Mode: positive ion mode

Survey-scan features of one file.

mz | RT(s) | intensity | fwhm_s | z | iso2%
637.618 | 929 | 4.9e1 | 3 | - | -
616.431 | 929 | 4.6e1 | 3 | - | -
102.083 | 929 | 4.4e1 | 4 | - | -
686.527 | 929 | 4.0e1 | 5 | - | -
481.437 | 929 | 1.0e2 | 16 | - | -
491.426 | 929 | 7.5e1 | 13 | - | -
746.535 | 929 | 6.6e1 | 18 | - | -
517.440 | 929 | 6.5e1 | 6 | - | -
543.452 | 929 | 6.0e1 | 4 | - | -
455.429 | 929 | 5.0e1 | 6 | - | -
458.452 | 929 | 4.1e1 | 4 | - | -
336.295 | 929 | 3.7e1 | 3 | - | -
795.509 | 929 | 3.5e1 | 4 | - | -
788.561 | 929 | 3.2e1 | 7 | - | -
885.531 | 929 | 3.2e1 | 5 | - | -
556.453 | 930 | 1.3e2 | 5 | - | -
624.613 | 930 | 8.8e1 | 17 | - | -
485.475 | 930 | 6.2e1 | 19 | - | -
617.558 | 930 | 6.0e1 | 14 | - | -
658.608 | 930 | 5.7e1 | 10 | - | -
584.589 | 930 | 3.3e1 | 3 | - | -
140.995 | 930 | 1.3e2 | 28 | - | -
620.588 | 930 | 1.3e2 | 28 | - | -
493.436 | 930 | 1.1e2 | 7 | - | -
424.363 | 930 | 1.1e2 | 16 | - | -
553.527 | 930 | 9.6e1 | 17 | - | -
702.517 | 930 | 9.3e1 | 13 | - | -
638.631 | 930 | 7.7e1 | 4 | - | -
660.618 | 930 | 7.3e1 | 10 | - | -
746.542 | 930 | 7.1e1 | 6 | - | -
437.366 | 930 | 6.6e1 | 19 | - | -
434.358 | 930 | 4.8e1 | 7 | - | -
302.893 | 930 | 4.3e1 | 11 | - | -
664.468 | 930 | 4.0e1 | 4 | - | -
716.672 | 930 | 3.6e1 | 7 | - | -
730.538 | 930 | 3.5e1 | 4 | - | -
385.284 | 930 | 3.3e1 | 5 | - | -
519.453 | 931 | 1.0e2 | 18 | - | -
577.535 | 931 | 1.0e2 | 4 | - | -
284.906 | 931 | 9.3e1 | 32 | - | -
487.358 | 931 | 7.2e1 | 3 | - | -
597.580 | 931 | 5.4e1 | 8 | - | -
428.407 | 931 | 4.8e1 | 6 | - | -
668.577 | 931 | 4.7e1 | 8 | - | -
483.447 | 931 | 1.1e2 | 4 | - | -
571.460 | 931 | 1.1e2 | 13 | - | -
436.374 | 931 | 8.6e1 | 6 | - | -
514.419 | 931 | 7.7e1 | 8 | - | -
587.503 | 931 | 7.5e1 | 4 | - | -
433.338 | 931 | 5.2e1 | 22 | - | -
569.562 | 931 | 5.2e1 | 4 | - | -
678.667 | 931 | 5.1e1 | 4 | - | -
458.462 | 931 | 4.8e1 | 4 | - | -
600.520 | 932 | 1.1e2 | 5 | - | -
636.614 | 932 | 1.1e2 | 18 | - | -
531.445 | 932 | 9.4e1 | 3 | - | -
445.308 | 932 | 8.6e1 | 10 | - | -
671.597 | 932 | 3.5e1 | 5 | - | -
525.499 | 932 | 1.3e2 | 14 | - | -
511.482 | 932 | 1.2e2 | 10 | - | -
539.514 | 932 | 1.2e2 | 25 | - | -
599.503 | 932 | 6.2e1 | 8 | - | -
448.378 | 932 | 5.9e1 | 6 | - | -
665.645 | 932 | 3.6e1 | 6 | - | -
529.417 | 933 | 9.9e1 | 21 | - | -
674.625 | 933 | 7.6e1 | 11 | - | -
471.453 | 933 | 6.1e1 | 9 | - | -
613.529 | 933 | 5.7e1 | 4 | - | -
142.990 | 933 | 5.5e1 | 13 | - | -
425.354 | 933 | 5.3e1 | 7 | - | -
625.528 | 933 | 4.3e1 | 5 | - | -
377.304 | 933 | 4.3e1 | 7 | - | -
568.444 | 933 | 4.0e1 | 3 | - | -
472.367 | 933 | 3.9e1 | 7 | - | -
630.443 | 933 | 3.7e1 | 7 | - | -
431.321 | 933 | 3.2e1 | 3 | - | -
642.560 | 933 | 8.8e1 | 5 | 1 | -
559.477 | 933 | 8.3e1 | 6 | - | -
672.621 | 933 | 6.5e1 | 4 | - | -
790.556 | 933 | 5.8e1 | 6 | - | -
645.596 | 933 | 4.3e1 | 7 | - | -
429.308 | 933 | 4.3e1 | 5 | - | -
256.910 | 933 | 3.9e1 | 14 | - | -
704.674 | 933 | 3.8e1 | 5 | - | -
624.514 | 933 | 3.7e1 | 2 | - | -
351.261 | 933 | 3.5e1 | 4 | - | -
302.897 | 933 | 3.3e1 | 9 | - | -
141.981 | 934 | 1.4e2 | 7 | - | -
618.570 | 934 | 1.2e2 | 34 | - | -
519.447 | 934 | 1.0e2 | 5 | - | -
567.544 | 934 | 1.0e2 | 21 | - | -
646.590 | 934 | 1.0e2 | 5 | - | -
512.393 | 934 | 9.7e1 | 13 | - | -
454.429 | 934 | 9.6e1 | 5 | - | -
648.610 | 934 | 9.4e1 | 6 | - | -
607.570 | 934 | 8.6e1 | 4 | - | -
633.583 | 934 | 8.0e1 | 23 | - | -
423.339 | 934 | 7.8e1 | 3 | - | -
443.319 | 934 | 6.1e1 | 5 | - | -
647.601 | 934 | 6.0e1 | 7 | - | -
